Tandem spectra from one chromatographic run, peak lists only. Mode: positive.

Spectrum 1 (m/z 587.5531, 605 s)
587.555,100; 585.856,11; 585.427,9; 561.782,10; 532.788,11; 521.043,13; 494.829,10; 479.194,9; 451.367,9; 441.339,10; 426.477,11; 424.876,9; 406.833,10; 404.929,10; 394.168,8; 381.296,9; 230.937,9; 226.954,15; 185.074,10; 159.115,13; 158.966,19; 135.001,10.

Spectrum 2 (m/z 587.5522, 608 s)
587.553,100; 584.888,15; 584.282,21; 543.262,11; 471.384,13; 423.306,12; 407.862,20; 390.853,13; 385.297,13; 379.165,11; 351.202,15; 336.931,12; 329.248,20; 321.263,10; 319.194,13; 317.185,12; 301.218,12; 265.964,22; 249.179,12; 244.981,12; 158.967,27; 151.134,10.

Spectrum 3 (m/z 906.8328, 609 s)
834.584,21; 780.549,21; 774.798,23; 769.605,38; 768.609,22; 763.736,28; 750.250,24; 726.781,24; 679.195,21; 634.908,21; 596.778,22; 581.773,28; 566.882,39; 498.899,71; 430.926,91; 362.927,82; 283.046,25; 276.942,26; 270.966,27; 226.951,100; 200.958,23; 158.968,22.

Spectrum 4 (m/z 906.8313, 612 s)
814.873,28; 780.559,33; 772.530,42; 770.511,38; 768.573,39; 737.792,43; 708.746,27; 703.458,32; 634.870,28; 606.576,29; 566.886,46; 498.904,55; 440.261,29; 430.921,100; 369.286,32; 362.934,44; 294.951,32; 285.038,33; 245.978,30; 230.254,29; 226.219,31; 104.107,28.

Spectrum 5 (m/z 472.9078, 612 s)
471.381,19; 471.334,25; 471.281,32; 471.225,19; 471.109,34; 457.335,19; 337.180,23; 309.894,18; 270.976,40; 231.133,23; 227.961,20; 227.079,27; 226.953,37; 200.953,100; 197.078,22; 195.102,18; 172.008,21; 165.051,21; 137.025,20; 136.011,22; 135.003,68; 132.997,27.

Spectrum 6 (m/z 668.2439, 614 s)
668.245,43; 668.237,37; 633.413,65; 534.876,57; 533.493,44; 532.843,60; 532.463,66; 530.847,50; 529.834,36; 512.313,42; 465.212,38; 464.861,36; 444.896,37; 412.214,40; 404.929,48; 395.885,43; 381.296,48; 324.174,37; 283.146,38; 226.954,100; 200.948,40; 158.971,46.

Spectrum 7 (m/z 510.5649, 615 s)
510.569,100; 508.548,66; 508.340,19; 493.562,16; 492.558,36; 298.172,18; 287.312,17; 286.307,20; 284.292,16; 282.279,21; 264.268,16; 254.242,15; 253.276,17; 240.278,16; 239.957,16; 238.249,18; 237.243,36; 236.241,43; 224.239,17; 200.958,18; 139.075,16; 95.088,17.

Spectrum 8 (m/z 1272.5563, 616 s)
1272.549,99; 1251.157,70; 1236.145,61; 1215.291,85; 1207.830,69; 1194.271,60; 1184.648,69; 1181.725,88; 1137.732,61; 1094.500,70; 1024.094,78; 1021.752,76; 1018.771,82; 1017.710,61; 848.539,60; 814.572,66; 746.515,61; 628.304,69; 566.897,88; 532.494,54; 104.105,100; 50.067,57.

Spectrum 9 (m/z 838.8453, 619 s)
774.521,31; 773.569,20; 770.480,19; 706.835,19; 704.926,19; 704.458,39; 703.461,100; 574.261,20; 568.869,18; 566.896,31; 500.855,18; 498.906,25; 481.567,19; 430.919,83; 363.935,19; 362.933,77; 294.943,29; 226.953,78; 184.076,19; 160.168,17; 136.118,22; 135.005,28.

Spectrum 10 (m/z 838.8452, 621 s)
772.527,14; 770.492,13; 733.236,12; 704.459,13; 703.470,26; 676.444,16; 636.838,12; 635.914,12; 634.861,19; 566.895,17; 456.855,13; 430.917,100; 362.933,35; 361.908,13; 294.942,35; 242.932,13; 227.958,12; 226.954,36; 207.992,12; 184.076,12; 162.111,14; 158.966,23.

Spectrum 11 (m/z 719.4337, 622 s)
719.429,100; 679.449,9; 643.783,8; 559.271,7; 450.061,7; 448.108,8; 446.909,8; 404.917,8; 380.969,8; 378.902,8; 362.933,14; 311.935,7; 310.934,15; 308.908,8; 282.330,8; 243.943,11; 242.928,7; 226.953,37; 217.199,10; 216.926,8; 184.076,21; 174.949,10.

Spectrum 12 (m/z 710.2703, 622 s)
710.270,17; 708.258,14; 707.544,11; 671.234,11; 670.243,28; 669.240,84; 668.388,10; 668.241,65; 667.246,100; 665.438,11; 655.220,10; 653.214,11; 617.877,11; 530.847,10; 497.320,10; 381.300,12; 247.182,10; 226.951,9; 216.924,9; 184.070,17; 159.982,9; 158.968,9.

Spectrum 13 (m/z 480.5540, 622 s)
480.554,100; 478.924,5; 413.259,10; 398.880,4; 349.916,4; 343.229,4; 340.884,5; 305.868,5; 301.149,7; 275.156,5; 256.297,6; 242.283,6; 240.275,6; 232.919,5; 230.946,5; 211.034,5; 179.149,7; 163.073,5; 158.967,6; 140.957,4; 123.039,5; 90.977,5.

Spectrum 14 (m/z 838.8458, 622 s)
835.510,23; 731.647,19; 693.203,21; 616.868,17; 568.780,18; 549.818,18; 498.907,49; 474.943,28; 432.921,16; 431.926,19; 430.917,90; 364.963,18; 362.932,69; 351.172,18; 296.947,18; 294.945,32; 288.181,17; 226.953,100; 184.082,32; 167.976,16; 158.965,16; 158.095,16.

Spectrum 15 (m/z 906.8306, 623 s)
866.711,21; 807.544,26; 770.497,21; 766.594,27; 766.585,23; 751.755,22; 740.557,21; 738.749,21; 737.257,29; 658.796,24; 649.552,23; 634.877,41; 626.838,22; 566.899,45; 512.574,21; 498.908,52; 430.921,100; 362.931,54; 294.943,25; 226.954,96; 158.961,25; 150.976,32.

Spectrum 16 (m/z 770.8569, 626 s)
768.577,17; 767.614,13; 734.061,13; 729.474,11; 630.581,15; 629.562,13; 612.299,11; 609.761,14; 605.552,16; 524.807,18; 430.915,36; 413.271,11; 366.904,12; 364.939,13; 362.932,65; 294.942,20; 227.958,15; 226.953,100; 195.006,14; 184.078,26; 158.966,20; 129.984,15.

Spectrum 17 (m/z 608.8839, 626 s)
606.605,13; 606.434,11; 605.478,12; 582.777,14; 558.819,14; 520.577,24; 366.892,12; 336.933,17; 333.194,12; 324.374,12; 282.318,25; 270.982,12; 265.963,16; 265.011,12; 249.138,13; 226.954,29; 203.065,13; 200.954,100; 199.915,11; 197.978,11; 150.132,13; 135.001,13.

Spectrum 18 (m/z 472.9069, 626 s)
471.263,47; 470.400,37; 455.184,34; 436.353,34; 420.845,40; 398.876,43; 364.179,42; 315.189,50; 301.135,48; 265.964,37; 252.969,38; 240.920,43; 237.994,36; 227.205,49; 201.022,40; 200.953,100; 158.968,50; 153.056,45; 135.002,47; 132.962,54; 121.038,53; 116.052,57.

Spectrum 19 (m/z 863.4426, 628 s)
863.448,94; 847.768,22; 798.550,22; 793.495,32; 787.826,27; 770.759,23; 748.387,26; 665.489,24; 658.786,22; 621.836,29; 568.377,27; 566.878,23; 522.826,21; 473.911,23; 434.893,39; 364.939,25; 362.942,21; 319.902,23; 239.030,27; 226.955,100; 181.954,21; 158.964,24.

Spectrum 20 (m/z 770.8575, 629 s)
608.818,11; 585.499,11; 524.315,12; 510.575,14; 457.284,10; 431.932,13; 430.913,45; 413.266,10; 412.198,10; 370.209,10; 362.932,80; 336.931,10; 304.984,10; 294.941,18; 226.954,100; 200.943,11; 195.006,11; 184.074,14; 164.009,40; 161.018,10; 158.966,10; 129.991,10.

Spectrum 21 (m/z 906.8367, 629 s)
789.833,22; 780.575,20; 774.538,20; 767.266,22; 722.477,20; 707.544,24; 647.582,22; 644.864,20; 608.891,21; 566.895,23; 551.705,21; 498.900,56; 431.916,21; 430.916,53; 362.930,71; 295.946,23; 294.939,24; 270.984,20; 226.954,100; 226.782,20; 158.964,20; 147.994,26.

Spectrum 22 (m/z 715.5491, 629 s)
712.630,14; 711.759,14; 697.165,14; 649.557,15; 648.563,40; 647.565,100; 579.516,13; 578.518,14; 534.863,18; 494.971,13; 466.857,16; 398.875,13; 378.898,13; 339.290,16; 308.921,19; 286.101,13; 265.977,13; 226.951,26; 184.073,13; 158.964,23; 146.984,14; 137.095,14.

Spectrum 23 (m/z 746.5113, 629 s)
746.509,63; 709.400,35; 606.561,25; 605.553,29; 603.526,24; 441.243,33; 407.235,31; 404.913,21; 378.240,21; 339.297,22; 336.927,100; 333.960,22; 270.981,88; 268.274,25; 227.958,26; 226.951,34; 216.923,23; 201.958,23; 200.954,33; 184.072,38; 135.116,34; 135.003,22.

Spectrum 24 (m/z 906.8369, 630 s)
834.728,30; 804.803,26; 776.727,23; 634.875,28; 567.902,24; 566.898,38; 562.556,22; 498.908,100; 432.913,24; 431.931,22; 430.918,82; 362.928,60; 336.931,23; 294.945,22; 277.963,29; 240.923,27; 226.992,31; 226.955,91; 216.922,22; 200.958,37; 185.117,23; 158.964,22.

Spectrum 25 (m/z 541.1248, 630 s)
541.127,100; 539.600,16; 539.261,16; 538.596,31; 506.854,21; 470.365,17; 449.053,15; 286.324,26; 270.983,16; 269.151,20; 226.956,18; 202.991,17; 201.972,17; 200.953,43; 197.978,14; 197.086,23; 150.128,15; 147.119,16; 135.002,62; 129.993,24; 91.976,20; 90.978,22.

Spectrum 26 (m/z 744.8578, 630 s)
742.524,24; 643.818,22; 605.598,30; 604.563,20; 599.406,32; 577.848,25; 548.009,20; 474.944,28; 472.946,31; 472.905,67; 430.918,49; 406.954,44; 404.918,100; 382.225,24; 371.953,21; 362.927,24; 336.933,29; 265.969,32; 242.926,21; 226.955,73; 200.950,42; 158.974,26.

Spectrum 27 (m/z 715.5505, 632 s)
713.736,10; 649.576,12; 648.561,39; 647.667,10; 647.562,100; 576.830,12; 576.490,16; 528.850,10; 434.893,10; 380.752,11; 378.907,13; 340.311,12; 270.986,10; 242.928,11; 239.970,10; 226.952,10; 200.954,15; 184.072,11; 158.966,15; 150.130,10; 129.986,15; 92.979,10.

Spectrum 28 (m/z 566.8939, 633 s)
565.353,5; 565.254,4; 564.621,5; 506.587,7; 474.414,6; 457.059,4; 412.206,4; 363.105,5; 362.920,4; 300.886,4; 298.912,5; 294.943,11; 283.873,4; 283.275,5; 282.279,4; 226.953,100; 200.949,5; 193.994,4; 191.182,4; 159.974,4; 158.967,27; 111.012,6.

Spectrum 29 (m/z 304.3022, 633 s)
284.021,87; 281.965,68; 213.243,100; 212.839,29; 212.236,94; 167.994,32; 91.062,82.

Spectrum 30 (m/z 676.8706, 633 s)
675.321,26; 674.809,19; 673.605,27; 673.512,19; 544.873,36; 544.478,19; 430.036,23; 393.323,29; 347.182,23; 336.928,35; 270.981,64; 268.998,24; 268.932,20; 266.984,21; 265.967,25; 263.145,21; 227.958,24; 218.965,26; 200.956,100; 184.073,20; 158.964,23; 155.180,22.

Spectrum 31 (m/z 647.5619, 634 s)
647.565,100; 644.394,7; 608.425,16; 516.859,7; 490.831,7; 448.863,8; 398.867,8; 376.895,7; 311.118,7; 282.330,8; 282.296,7; 270.976,7; 264.277,7; 242.929,19; 235.129,8; 226.956,12; 221.055,7; 216.932,12; 200.953,15; 158.967,13; 150.126,8; 123.048,8.

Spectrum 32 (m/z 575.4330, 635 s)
575.431,100; 573.422,20; 573.327,14; 541.348,16; 464.325,14; 463.300,42; 453.873,14; 440.060,20; 379.925,19; 371.172,15; 326.881,20; 315.147,15; 263.132,16; 262.267,18; 256.269,17; 249.116,18; 245.012,16; 226.954,20; 209.093,13; 193.083,14; 135.049,15; 107.970,14.

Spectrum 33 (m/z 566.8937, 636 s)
564.644,6; 564.396,6; 564.294,6; 548.582,5; 532.857,6; 525.350,5; 520.580,5; 454.098,5; 393.173,6; 295.939,4; 294.952,5; 285.139,6; 283.269,5; 249.185,5; 243.947,4; 230.931,5; 227.957,10; 226.954,100; 181.086,8; 159.968,4; 158.965,37; 109.104,6.

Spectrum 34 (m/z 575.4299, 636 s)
575.433,100; 573.410,36; 503.370,23; 463.307,32; 420.860,26; 394.916,23; 383.272,31; 351.174,22; 333.277,23; 311.156,26; 303.880,23; 298.870,22; 289.138,24; 270.246,25; 265.971,23; 249.110,28; 236.896,24; 226.957,37; 200.958,32; 173.080,30; 165.017,26; 158.965,23.

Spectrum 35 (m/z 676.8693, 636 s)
674.587,26; 657.484,19; 650.907,21; 646.143,18; 559.473,23; 472.900,29; 438.784,28; 431.205,25; 424.273,18; 413.273,33; 367.171,20; 347.913,20; 336.930,54; 270.978,100; 265.963,31; 254.116,18; 244.915,27; 226.952,48; 200.955,53; 158.965,37; 137.011,19; 135.007,18.

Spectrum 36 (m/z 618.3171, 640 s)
552.336,13; 550.345,15; 523.224,73; 522.233,62; 521.229,100; 489.412,13; 469.925,13; 427.238,14; 415.128,14; 368.809,13; 335.064,21; 333.072,41; 319.763,12; 317.058,33; 315.059,39; 299.118,16; 275.242,13; 230.934,14; 203.034,14; 158.969,17; 144.010,13; 134.999,14.

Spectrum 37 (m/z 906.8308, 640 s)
839.588,29; 737.738,42; 697.753,33; 686.356,31; 647.566,42; 569.488,36; 568.894,33; 566.891,74; 551.387,31; 511.934,41; 500.895,30; 500.828,30; 498.900,92; 466.175,31; 430.919,89; 413.269,36; 362.931,100; 294.937,37; 283.106,34; 227.958,38; 226.952,74; 135.005,35.

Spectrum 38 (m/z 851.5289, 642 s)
822.503,10; 808.019,12; 783.538,12; 780.572,14; 746.521,10; 724.505,12; 674.840,11; 658.331,10; 647.559,45; 630.426,12; 510.877,11; 465.247,10; 420.882,10; 379.910,10; 270.973,13; 265.961,10; 243.947,12; 226.952,100; 200.952,10; 189.138,11; 158.964,51; 135.001,13.

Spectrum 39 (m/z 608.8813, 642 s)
606.430,19; 574.848,15; 498.830,14; 407.199,15; 362.920,14; 345.127,13; 322.881,14; 310.963,13; 284.272,14; 282.323,50; 271.989,15; 270.981,14; 265.964,19; 227.955,13; 226.957,27; 200.989,15; 200.955,100; 158.964,23; 135.003,20; 132.990,19; 126.142,16; 86.104,15.

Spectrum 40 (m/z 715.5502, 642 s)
712.465,4; 653.464,4; 650.594,4; 649.565,11; 648.567,46; 647.566,100; 644.343,4; 634.771,4; 531.347,5; 476.036,5; 466.897,4; 400.902,5; 330.247,4; 329.251,4; 327.284,5; 310.926,4; 301.218,5; 238.956,4; 226.954,4; 206.088,4; 197.091,4; 135.001,5.

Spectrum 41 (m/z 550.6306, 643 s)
550.632,100; 548.610,8; 548.451,8; 547.403,11; 547.091,8; 513.814,13; 511.403,11; 505.296,8; 488.892,8; 419.230,11; 413.273,9; 336.933,9; 307.153,9; 289.958,11; 271.114,11; 244.115,10; 230.932,9; 218.942,8; 216.920,12; 200.963,15; 162.943,9; 150.125,11.

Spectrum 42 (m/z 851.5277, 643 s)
849.664,11; 781.562,12; 758.767,16; 733.732,14; 718.465,12; 649.567,11; 648.561,13; 647.555,23; 570.842,11; 556.826,11; 515.891,17; 509.191,11; 447.916,20; 443.937,12; 443.897,11; 398.876,11; 377.837,11; 362.935,11; 227.957,11; 226.953,100; 217.108,13; 158.967,46.

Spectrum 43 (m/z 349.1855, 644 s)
349.185,100; 305.154,14; 240.272,15; 235.059,4; 234.763,6; 195.071,11; 156.141,20; 123.081,22.

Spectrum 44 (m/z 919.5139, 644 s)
896.813,5; 828.874,6; 784.628,4; 780.568,5; 760.775,5; 754.765,5; 582.854,4; 579.881,5; 576.921,5; 514.983,5; 513.976,4; 438.221,7; 404.929,6; 336.938,5; 295.187,6; 295.156,5; 294.943,21; 265.961,5; 227.960,5; 226.954,100; 200.959,5; 158.966,15.

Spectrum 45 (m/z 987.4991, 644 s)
922.497,9; 894.657,11; 868.804,9; 853.043,10; 796.744,14; 648.574,12; 647.561,12; 613.432,10; 515.911,9; 511.970,11; 447.889,9; 444.921,9; 430.917,11; 366.142,11; 363.929,12; 362.929,19; 294.942,15; 270.999,9; 267.970,9; 265.957,10; 226.954,100; 50.940,9.

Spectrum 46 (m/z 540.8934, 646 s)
539.239,12; 538.594,30; 538.375,17; 526.340,11; 494.532,14; 475.355,15; 412.845,10; 366.911,12; 353.204,18; 330.894,10; 282.333,22; 272.265,12; 270.984,12; 268.975,12; 226.950,18; 200.954,100; 199.954,20; 197.973,11; 158.964,14; 135.006,25; 132.992,13; 129.985,15.

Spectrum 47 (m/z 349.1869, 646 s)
349.187,100; 330.174,13; 291.159,14; 279.202,5; 273.103,16; 130.984,19.

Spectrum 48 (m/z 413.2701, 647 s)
411.272,45; 373.248,28; 313.302,41; 300.893,32; 285.330,33; 282.875,45; 275.163,34; 209.076,42; 208.943,34; 171.005,47; 162.941,53; 158.967,41; 150.129,100; 146.991,40; 140.962,27; 140.148,47; 138.089,38.

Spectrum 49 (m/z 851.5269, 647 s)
781.883,7; 781.577,13; 780.565,14; 774.803,9; 718.866,10; 670.816,10; 648.581,15; 647.574,9; 582.882,7; 577.920,7; 576.954,10; 534.926,8; 447.894,8; 402.957,8; 378.898,10; 359.229,8; 336.913,8; 309.991,8; 226.954,100; 197.978,9; 158.968,16; 150.128,7.

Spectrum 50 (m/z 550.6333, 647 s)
550.634,100; 547.855,19; 547.301,20; 504.563,13; 490.544,15; 433.294,13; 421.306,18; 414.273,16; 359.210,18; 346.074,14; 323.139,15; 313.186,27; 298.920,19; 277.008,16; 276.943,12; 265.967,18; 231.927,18; 228.241,20; 213.944,12; 200.952,28; 197.989,15; 140.962,16.

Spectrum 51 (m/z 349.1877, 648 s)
349.187,100; 347.211,15; 295.840,14; 282.289,20; 281.274,30; 279.122,25; 181.083,13; 164.939,19.

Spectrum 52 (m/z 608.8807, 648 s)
569.393,9; 543.513,8; 538.606,8; 520.592,12; 432.805,8; 409.209,10; 388.986,9; 366.332,10; 363.936,8; 338.929,10; 336.927,12; 283.332,10; 282.318,19; 270.976,17; 265.972,11; 253.108,9; 226.951,29; 200.957,100; 198.957,8; 197.975,8; 158.965,11; 129.996,9.

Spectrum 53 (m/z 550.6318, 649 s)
550.632,100; 542.868,14; 483.259,12; 481.257,18; 467.125,15; 413.263,32; 376.326,12; 369.906,14; 350.203,12; 344.041,18; 332.896,16; 313.185,12; 309.302,22; 298.924,13; 285.956,18; 282.333,13; 226.951,13; 200.958,13; 173.083,15; 140.959,18; 135.005,11; 123.041,17.

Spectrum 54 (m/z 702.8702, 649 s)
628.489,5; 592.803,6; 500.904,7; 430.921,16; 427.267,5; 364.941,5; 364.259,9; 362.930,31; 339.292,17; 337.275,6; 313.298,5; 298.963,6; 294.938,19; 279.270,6; 242.917,6; 227.957,8; 226.954,100; 194.086,6; 184.079,16; 158.966,16; 137.135,5; 123.043,6.

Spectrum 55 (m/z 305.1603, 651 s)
305.164,100; 291.115,18; 275.893,27; 275.037,15; 273.139,22; 263.206,7; 213.970,7; 213.243,26; 212.237,63; 173.112,18; 168.978,17; 148.038,22.

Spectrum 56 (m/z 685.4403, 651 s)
685.435,100; 683.644,30; 683.438,37; 576.820,20; 569.811,19; 555.310,22; 519.872,22; 503.254,26; 455.223,19; 434.899,21; 430.911,22; 416.285,19; 353.099,20; 343.111,27; 342.304,20; 311.139,22; 284.863,19; 229.023,20; 226.951,21; 191.122,26; 158.966,26; 137.055,23.

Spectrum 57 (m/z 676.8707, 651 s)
673.510,18; 673.501,19; 598.408,22; 507.195,22; 407.974,22; 404.905,21; 359.202,19; 341.307,20; 336.930,43; 321.884,20; 313.270,21; 270.977,22; 265.962,46; 249.172,18; 243.028,18; 232.861,18; 226.953,40; 200.955,100; 183.213,20; 174.952,19; 173.125,20; 158.963,24.

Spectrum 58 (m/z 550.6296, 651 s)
550.630,100; 548.629,17; 548.344,17; 534.558,18; 531.443,14; 481.266,14; 434.885,15; 417.939,17; 415.303,18; 413.265,17; 377.203,20; 366.226,14; 365.206,25; 347.089,18; 321.206,15; 308.124,28; 295.156,20; 293.142,14; 259.022,22; 240.923,22; 226.948,24; 158.964,14.

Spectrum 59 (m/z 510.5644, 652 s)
510.565,100; 508.547,19; 498.843,16; 492.540,20; 480.864,17; 464.513,18; 441.297,15; 320.867,15; 307.118,22; 287.324,30; 282.316,21; 282.289,19; 258.280,20; 256.262,27; 254.284,20; 242.297,20; 239.963,17; 236.988,22; 226.954,19; 212.120,24; 200.952,25; 158.962,25.

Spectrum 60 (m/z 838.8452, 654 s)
667.786,11; 582.825,12; 566.886,14; 552.818,12; 549.006,13; 498.902,24; 432.925,17; 431.910,13; 430.917,89; 385.231,12; 362.928,100; 352.916,11; 295.932,11; 294.947,20; 260.093,13; 253.001,12; 226.953,59; 206.005,11; 200.960,11; 197.089,11; 184.069,12; 174.087,13.

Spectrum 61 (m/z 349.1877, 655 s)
349.187,100; 262.138,32; 171.096,27; 165.020,23.

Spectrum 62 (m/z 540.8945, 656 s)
538.609,27; 538.338,16; 537.624,19; 520.589,15; 493.565,16; 402.921,17; 344.140,18; 335.235,21; 330.898,18; 303.235,15; 301.287,16; 288.878,19; 282.313,25; 270.980,24; 265.960,26; 249.116,18; 229.011,16; 202.997,16; 200.956,100; 158.961,28; 140.145,18; 135.007,41.

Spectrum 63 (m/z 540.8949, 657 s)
538.639,29; 538.584,30; 493.557,29; 474.808,29; 337.070,29; 330.885,31; 295.152,26; 286.316,33; 270.981,32; 268.945,26; 265.961,26; 226.955,30; 222.911,29; 201.965,33; 200.954,100; 197.967,25; 158.967,36; 135.112,25; 135.006,42; 132.978,31; 130.998,27; 129.992,24.

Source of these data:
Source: Homo sapiens
MS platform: maXis
Preparation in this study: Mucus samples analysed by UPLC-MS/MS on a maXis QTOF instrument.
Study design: Mucus samples from cystic fibrosis patients (paired lung and sinus), non-CF sinusitis patients and healthy controls were profiled by LC-MS/MS. The design allows comparing sample site (lung vs sinus) within patients.
Material: lung mucus (sputum)
Dataset: CF sinusitis samples
Accession: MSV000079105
